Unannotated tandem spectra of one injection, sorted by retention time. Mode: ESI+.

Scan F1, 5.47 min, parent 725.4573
    mz:221.1468 ab:28
    mz:210.1248 ab:11
    mz:188.1110 ab:18
    mz:180.1095 ab:11
    mz:177.1192 ab:82
    mz:166.0976 ab:49
    mz:155.1051 ab:16
    mz:144.0834 ab:49
    mz:134.0976 ab:12
    mz:133.0915 ab:100
    mz:131.0769 ab:11
    mz:124.0865 ab:14
    mz:113.0657 ab:13
    mz:102.0724 ab:11

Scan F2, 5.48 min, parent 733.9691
    mz:265.1711 ab:13
    mz:232.1396 ab:9
    mz:221.1477 ab:17
    mz:210.1266 ab:14
    mz:188.1116 ab:23
    mz:180.1093 ab:13
    mz:177.1193 ab:62
    mz:166.0970 ab:38
    mz:161.1238 ab:9
    mz:155.1042 ab:13
    mz:144.0839 ab:46
    mz:133.0917 ab:100
    mz:131.0760 ab:9
    mz:124.0858 ab:12

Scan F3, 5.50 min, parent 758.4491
    mz:758.4505 ab:100
    mz:756.4478 ab:2
    mz:755.9390 ab:4
    mz:755.4399 ab:4
    mz:232.1329 ab:3
    mz:221.1423 ab:3
    mz:210.1214 ab:3
    mz:188.1069 ab:5
    mz:178.1196 ab:1
    mz:177.1172 ab:8
    mz:175.1017 ab:1
    mz:166.0936 ab:7
    mz:144.0804 ab:11
    mz:133.0897 ab:9

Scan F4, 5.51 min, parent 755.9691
    mz:745.4451 ab:8
    mz:254.1501 ab:8
    mz:232.1341 ab:17
    mz:221.1440 ab:30
    mz:210.1208 ab:25
    mz:188.1077 ab:39
    mz:180.1065 ab:9
    mz:178.1205 ab:10
    mz:177.1161 ab:85
    mz:166.0945 ab:71
    mz:144.0808 ab:84
    mz:134.0921 ab:8
    mz:133.0895 ab:100
    mz:122.0667 ab:9

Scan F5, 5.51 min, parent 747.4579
    mz:265.1720 ab:11
    mz:221.1430 ab:27
    mz:188.1068 ab:30
    mz:178.1206 ab:9
    mz:177.1163 ab:80
    mz:175.0999 ab:10
    mz:166.0941 ab:32
    mz:155.1009 ab:10
    mz:144.0802 ab:48
    mz:134.0933 ab:18
    mz:133.0892 ab:100
    mz:124.0843 ab:16
    mz:117.0936 ab:11
    mz:102.0706 ab:13

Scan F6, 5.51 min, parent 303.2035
    mz:257.1950 ab:25
    mz:245.1617 ab:32
    mz:239.1842 ab:50
    mz:227.1472 ab:29
    mz:199.1515 ab:42
    mz:183.1182 ab:31
    mz:180.1073 ab:100
    mz:159.1212 ab:43
    mz:157.1056 ab:48
    mz:143.0890 ab:52
    mz:136.0809 ab:23
    mz:129.0760 ab:24
    mz:120.0848 ab:23
    mz:117.0726 ab:59

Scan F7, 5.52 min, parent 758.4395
    mz:758.4396 ab:100
    mz:755.4308 ab:4
    mz:221.1413 ab:7
    mz:210.1193 ab:3
    mz:188.1069 ab:6
    mz:180.1026 ab:3
    mz:177.1131 ab:18
    mz:166.0918 ab:12
    mz:155.1023 ab:5
    mz:146.0934 ab:4
    mz:144.0784 ab:9
    mz:134.0907 ab:3
    mz:133.0876 ab:23
    mz:102.0711 ab:4

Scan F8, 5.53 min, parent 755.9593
    mz:232.1329 ab:13
    mz:221.1422 ab:31
    mz:210.1168 ab:13
    mz:188.1067 ab:31
    mz:180.1052 ab:25
    mz:177.1128 ab:87
    mz:175.0989 ab:14
    mz:168.1070 ab:13
    mz:166.0906 ab:29
    mz:155.0989 ab:15
    mz:144.0781 ab:39
    mz:133.0880 ab:100
    mz:124.0828 ab:14
    mz:102.0696 ab:16

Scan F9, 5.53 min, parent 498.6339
    mz:314.1039 ab:17
    mz:247.1672 ab:17
    mz:221.1391 ab:21
    mz:184.0768 ab:18
    mz:180.1030 ab:64
    mz:177.1151 ab:47
    mz:173.1359 ab:18
    mz:168.1037 ab:23
    mz:161.1362 ab:27
    mz:155.1012 ab:17
    mz:144.0783 ab:32
    mz:133.0874 ab:100
    mz:124.0807 ab:34
    mz:102.0699 ab:41

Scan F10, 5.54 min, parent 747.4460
    mz:744.4247 ab:23
    mz:303.1727 ab:21
    mz:293.1909 ab:18
    mz:221.1380 ab:37
    mz:210.1143 ab:24
    mz:188.1036 ab:20
    mz:181.0532 ab:18
    mz:180.1042 ab:69
    mz:177.1153 ab:100
    mz:168.1067 ab:35
    mz:166.0887 ab:41
    mz:144.0789 ab:53
    mz:133.0879 ab:89
    mz:131.0736 ab:21

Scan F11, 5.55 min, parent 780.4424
    mz:780.4437 ab:100
    mz:778.4445 ab:3
    mz:777.9319 ab:2
    mz:777.4351 ab:4
    mz:232.1310 ab:2
    mz:221.1382 ab:4
    mz:210.1152 ab:2
    mz:188.1021 ab:5
    mz:180.1007 ab:3
    mz:178.1134 ab:2
    mz:177.1124 ab:8
    mz:166.0893 ab:7
    mz:144.0768 ab:10
    mz:133.0856 ab:13

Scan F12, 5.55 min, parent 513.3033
    mz:481.2596 ab:13
    mz:437.2373 ab:11
    mz:349.1833 ab:14
    mz:287.1466 ab:8
    mz:221.1382 ab:20
    mz:180.1019 ab:12
    mz:177.1124 ab:59
    mz:166.0885 ab:22
    mz:155.0992 ab:9
    mz:146.0929 ab:25
    mz:144.0766 ab:29
    mz:133.0860 ab:100
    mz:124.0800 ab:29
    mz:102.0683 ab:38

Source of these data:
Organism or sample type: Homo sapiens
Acquired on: maXis
Study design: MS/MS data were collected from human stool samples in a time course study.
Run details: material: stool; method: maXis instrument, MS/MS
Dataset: Human Stool Study from Human Stool
MassIVE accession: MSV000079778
